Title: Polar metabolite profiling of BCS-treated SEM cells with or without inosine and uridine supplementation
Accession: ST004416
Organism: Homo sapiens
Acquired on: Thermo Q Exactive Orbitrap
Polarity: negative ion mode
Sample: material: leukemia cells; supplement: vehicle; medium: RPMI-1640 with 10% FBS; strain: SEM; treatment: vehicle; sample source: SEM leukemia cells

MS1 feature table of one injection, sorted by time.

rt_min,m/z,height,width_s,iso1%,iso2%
11.52,131.000,8.3e4,36,-,-
11.52,119.036,5.8e4,24,-,-
11.52,130.016,5.1e4,25,-,-
11.54,338.989,2.8e5,41,-,-
11.54,604.070,1.7e5,13,-,-
11.54,232.925,1.1e5,43,-,-
11.54,140.000,5.5e4,6,-,-
11.54,461.074,5.3e4,6,-,-
11.54,393.067,4.2e4,19,-,-
11.56,124.000,7.0e5,33,-,-
11.56,492.932,5.7e5,32,15,-
11.56,388.966,1.2e5,13,-,-
11.56,378.048,5.4e4,18,-,-
11.56,116.961,4.6e4,17,-,-
11.56,127.041,4.3e4,11,-,-
11.56,467.049,4.1e4,18,-,-
11.56,252.915,4.1e4,12,-,-
11.56,116.008,4.0e4,10,-,-
11.56,322.050,3.9e4,15,-,-
11.56,183.031,3.8e4,18,-,-
11.58,277.056,3.5e5,18,15,-
11.58,453.088,3.2e5,76,-,-
11.58,331.031,1.3e5,21,-,-
11.58,449.074,1.1e5,24,-,-
11.58,586.992,7.6e4,29,-,-
11.58,394.986,7.0e4,6,-,-
11.58,465.069,5.7e4,33,-,-
11.58,197.010,4.3e4,14,-,-
11.60,216.910,2.3e5,30,-,-
11.60,307.031,1.4e5,18,-,-
11.60,205.036,1.1e5,18,-,-
11.60,227.022,8.5e4,17,-,-
11.60,526.911,8.3e4,24,-,-
11.60,294.179,5.9e4,39,-,-
11.60,393.981,4.8e4,7,-,-
11.60,483.079,4.7e4,14,-,-
11.60,570.997,4.0e4,7,-,-
11.62,421.062,6.6e5,19,-,-
11.62,469.083,1.3e5,12,-,-
11.62,198.955,9.6e4,50,-,-
